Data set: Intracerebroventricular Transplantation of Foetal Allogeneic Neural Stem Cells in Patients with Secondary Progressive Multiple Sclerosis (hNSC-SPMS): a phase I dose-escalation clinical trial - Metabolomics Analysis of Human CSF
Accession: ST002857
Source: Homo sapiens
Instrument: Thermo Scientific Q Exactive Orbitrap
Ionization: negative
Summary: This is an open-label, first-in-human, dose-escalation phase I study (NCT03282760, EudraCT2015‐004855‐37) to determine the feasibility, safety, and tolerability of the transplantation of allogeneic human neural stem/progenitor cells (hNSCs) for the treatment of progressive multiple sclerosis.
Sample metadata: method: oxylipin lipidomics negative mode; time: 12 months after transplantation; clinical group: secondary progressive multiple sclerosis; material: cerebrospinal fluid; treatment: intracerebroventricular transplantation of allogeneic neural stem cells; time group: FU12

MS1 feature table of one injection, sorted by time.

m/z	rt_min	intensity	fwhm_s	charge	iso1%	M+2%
129.0659	1.67	4.2e4	55	-	-	-
123.9454	1.67	3.5e4	60	-	-	-
138.0299	1.67	3.2e4	32	-	-	-
251.1153	1.67	2.7e4	28	-	-	-
213.1131	1.67	2.2e4	3	-	-	-
180.0773	1.68	7.5e4	65	-	-	-
220.1091	1.68	6.9e4	66	-	-	-
147.0555	1.68	6.8e4	68	-	-	-
163.9406	1.68	2.4e4	22	-	-	-
238.1198	1.68	2.4e4	41	-	-	-
150.0300	1.68	3.0e4	38	-	-	-
197.0928	1.69	5.5e4	71	-	-	-
151.0392	1.69	3.4e4	15	-	-	-
190.0618	1.69	2.7e4	25	-	-	-
257.1761	1.69	2.4e4	10	-	-	-
190.9493	1.70	2.2e4	23	-	-	-
232.1092	1.70	3.2e4	62	-	-	-
132.0657	1.70	2.9e4	42	-	-	-
124.8901	1.70	2.3e4	9	-	-	-
192.0774	1.71	6.5e4	66	-	-	-
236.1042	1.71	4.5e4	64	-	-	-
143.0817	1.71	3.6e4	58	-	-	-
186.8992	1.71	2.8e4	48	-	-	-
237.0993	1.71	2.7e4	25	-	-	-
207.9309	1.72	2.4e5	60	-	-	-
202.9645	1.72	3.7e4	49	-	-	-
116.0342	1.72	2.4e4	21	-	-	-
198.0881	1.72	4.3e4	63	-	-	-
224.1040	1.72	3.6e4	61	-	-	-
205.0728	1.72	3.5e4	25	-	-	-
209.1042	1.72	3.5e4	37	-	-	-
195.0883	1.72	2.4e4	23	-	-	-
212.9158	1.72	2.4e4	15	-	-	-
118.9651	1.72	2.3e4	36	-	-	-
206.0932	1.73	9.2e4	66	-	-	-
182.0930	1.73	8.7e4	66	-	-	-
307.8564	1.73	7.7e4	44	-	-	-
141.0296	1.73	3.1e4	26	-	-	-
212.1039	1.73	2.9e4	49	-	-	-
250.1199	1.73	2.4e4	19	-	-	-
223.1087	1.73	2.3e4	37	-	-	-
157.0611	1.74	4.3e4	64	-	-	-
149.0348	1.74	3.0e4	25	-	-	-
136.0394	1.74	2.9e4	76	-	-	-
104.0422	1.74	2.8e4	28	-	-	-
172.0510	1.74	2.6e4	25	-	-	-
132.0444	1.74	2.2e4	4	-	-	-
150.0664	1.74	3.1e5	68	-	-	-
188.0825	1.74	7.2e4	67	-	-	-
221.1043	1.74	6.3e4	64	-	-	-
171.0769	1.74	4.2e4	62	-	-	-
204.0776	1.74	3.8e4	64	-	-	-
278.8536	1.74	3.7e4	36	-	-	-
151.0617	1.74	3.2e4	29	-	-	-
309.8568	1.74	3.1e4	31	-	-	-
209.0930	1.74	2.9e4	68	-	-	-
146.9224	1.75	7.2e4	6	-	-	-
183.9124	1.75	6.0e4	42	-	-	-
245.9834	1.75	3.0e4	54	-	-	-
170.0816	1.75	2.3e4	8	-	-	-
233.9467	1.76	6.3e4	68	-	-	-
215.8684	1.76	2.6e4	34	-	-	-
239.9031	1.76	8.6e4	60	-	-	-
192.1138	1.76	4.1e4	64	-	-	-
235.9262	1.77	2.1e5	67	-	-	-
138.0663	1.77	8.8e4	67	-	-	-
179.0820	1.77	7.2e4	67	-	-	-
596.0106	1.77	3.6e4	105	-	-	-
227.9126	1.77	2.5e4	35	-	-	-
164.9305	1.77	5.5e4	66	-	-	-
281.9504	1.77	4.1e4	65	-	-	-
257.9138	1.77	3.9e4	58	-	-	-
327.9744	1.77	3.8e4	54	-	-	-
191.0569	1.77	2.9e4	19	-	-	-
207.9493	1.77	2.6e4	6	-	-	-
218.9471	1.77	2.5e4	23	-	-	-
158.0352	1.77	2.4e4	11	-	-	-
177.1027	1.77	2.3e4	6	-	-	-
260.1156	1.78	2.6e4	25	-	-	-
122.0237	1.78	2.5e4	31	-	-	-
335.9609	1.79	2.6e4	25	-	-	-
245.1043	1.80	3.9e4	64	-	-	-
117.0447	1.80	2.4e4	29	-	-	-
213.0885	1.80	2.3e4	13	-	-	-
730.1803	1.80	2.2e4	8	-	-	-
235.9445	1.81	1.9e5	66	-	-	-
253.9553	1.81	9.8e4	65	-	-	-
177.0664	1.81	3.6e4	64	-	-	-
176.0460	1.81	2.5e4	21	-	-	-
233.1045	1.81	5.1e4	63	-	-	-
161.8933	1.81	4.3e4	147	-	-	-
165.0774	1.81	3.9e4	64	-	-	-
219.1250	1.81	3.7e4	58	-	-	-
123.0553	1.82	2.1e5	72	-	-	-
164.0822	1.82	1.8e5	69	-	-	-
121.0508	1.82	1.4e5	28	-	-	-
159.0668	1.82	1.4e5	28	-	-	-
105.0446	1.82	7.5e4	70	-	-	-
274.1315	1.82	2.8e4	21	-	-	-
137.0458	1.82	2.6e4	23	-	-	-
136.8622	1.82	2.3e4	7	-	-	-
125.0710	1.83	2.1e5	65	-	-	-
107.0351	1.83	1.2e5	28	-	-	-
174.0667	1.83	7.8e4	64	-	-	-
215.0930	1.83	7.4e4	84	-	-	-
134.0714	1.83	4.5e4	68	-	-	-
216.0889	1.83	4.2e4	27	-	-	-
172.0622	1.83	4.1e4	27	-	-	-
200.0936	1.83	3.0e4	19	-	-	-
204.0888	1.83	3.0e4	21	-	-	-
122.0713	1.83	2.6e4	33	-	-	-
184.0622	1.83	2.3e4	7	-	-	-
120.0556	1.83	3.4e5	69	-	-	-
124.0506	1.83	1.8e5	67	-	-	-
176.0823	1.83	1.1e5	69	-	-	-
177.0776	1.83	8.7e4	34	-	-	-
131.0605	1.83	4.1e4	67	-	-	-
228.0890	1.83	3.0e4	18	-	-	-
217.0727	1.83	2.6e4	13	-	-	-
212.0938	1.83	2.3e4	6	-	-	-
224.0314	1.84	5.0e4	6	-	-	-
232.1203	1.84	3.4e4	31	-	-	-
259.1201	1.84	3.3e4	68	-	-	-
158.0716	1.84	3.3e4	63	-	-	-
206.0820	1.84	2.6e4	3	-	-	-
108.0555	1.84	2.6e4	28	-	-	-
174.0774	1.84	2.5e4	20	-	-	-
149.9360	1.85	9.4e4	105	-	-	-
147.9203	1.85	5.9e4	93	-	-	-
183.0667	1.85	3.5e4	34	-	-	-
218.1045	1.85	2.7e4	22	-	-	-
147.0668	1.85	1.1e5	29	-	-	-
186.0780	1.85	5.6e4	23	-	-	-
247.1202	1.85	5.2e4	64	-	-	-
161.0825	1.85	4.4e4	30	-	-	-
194.9733	1.85	4.3e4	66	-	-	-
198.0781	1.85	4.2e4	22	-	-	-
202.0730	1.85	4.1e4	25	-	-	-
214.0733	1.85	3.0e4	17	-	-	-
242.1047	1.85	2.9e4	21	-	-	-
231.0884	1.85	2.9e4	28	-	-	-
165.0549	1.85	2.6e4	4	-	-	-
199.0619	1.85	2.5e4	23	-	-	-
225.0075	1.86	1.9e5	4	-	-	-
171.0669	1.86	1.2e5	30	-	-	-
133.0510	1.86	1.1e5	28	-	-	-
217.1093	1.86	1.1e5	63	-	-	-
157.0512	1.86	1.1e5	24	-	-	-
203.0935	1.86	1.0e5	64	-	-	-
229.1093	1.86	7.0e4	72	-	-	-
185.0816	1.86	5.9e4	70	-	-	-
119.0604	1.86	5.1e4	68	-	-	-
235.1201	1.86	5.1e4	63	-	-	-
230.1047	1.86	3.5e4	63	-	-	-
121.0589	1.86	2.6e4	21	-	-	-
169.0502	1.86	2.4e4	27	-	-	-
132.0557	1.87	2.2e5	66	-	-	-
136.8932	1.87	3.7e4	4	-	-	-
249.1359	1.87	3.4e4	62	-	-	-
190.0730	1.87	3.4e4	25	-	-	-
135.0666	1.87	3.1e4	28	-	-	-
210.0781	1.87	2.8e4	8	-	-	-
258.1362	1.87	2.6e4	8	-	-	-
275.1517	1.87	2.5e4	50	-	-	-
129.0448	1.87	2.4e4	19	-	-	-
146.0715	1.87	9.6e4	66	-	-	-
144.0558	1.87	8.5e4	66	-	-	-
202.0983	1.87	5.3e4	67	-	-	-
176.0922	1.87	4.9e4	63	-	-	-
156.0559	1.87	4.7e4	26	-	-	-
231.1250	1.87	3.8e4	65	-	-	-
244.1205	1.87	3.6e4	62	-	-	-
226.0068	1.87	3.3e4	3	-	-	-
223.1199	1.87	3.0e4	33	-	-	-
191.0934	1.88	1.0e5	65	-	-	-
166.0979	1.88	1.0e5	66	-	-	-
224.0314	1.88	5.1e4	3	-	-	-
131.0432	1.88	2.3e4	24	-	-	-
131.0355	1.89	1.6e5	28	-	-	-
190.0981	1.89	9.6e4	64	-	-	-
118.9257	1.89	6.9e4	97	-	-	-
154.0977	1.89	3.9e4	64	-	-	-
140.0582	1.89	3.5e4	63	-	-	-
171.9461	1.89	2.2e4	4	-	-	-
146.9603	1.89	1.6e5	84	-	-	-
205.1092	1.89	1.0e5	62	-	-	-
114.9329	1.89	8.1e4	111	-	-	-
255.0877	1.89	7.5e4	4	-	-	-
193.1090	1.89	4.4e4	62	-	-	-
179.0931	1.89	3.8e4	67	-	-	-
147.9567	1.89	3.7e4	70	-	-	-
256.1207	1.89	2.9e4	19	-	-	-
194.9238	1.89	2.8e4	105	-	-	-
118.9651	1.89	2.5e4	18	-	-	-
118.0498	1.90	5.4e4	70	-	-	-
165.0186	1.90	4.7e4	39	-	-	-
117.9275	1.91	2.6e5	139	-	-	-
193.9263	1.91	8.2e4	86	-	-	-
146.9225	1.91	8.0e4	14	-	-	-
191.9468	1.91	4.2e4	134	-	-	-
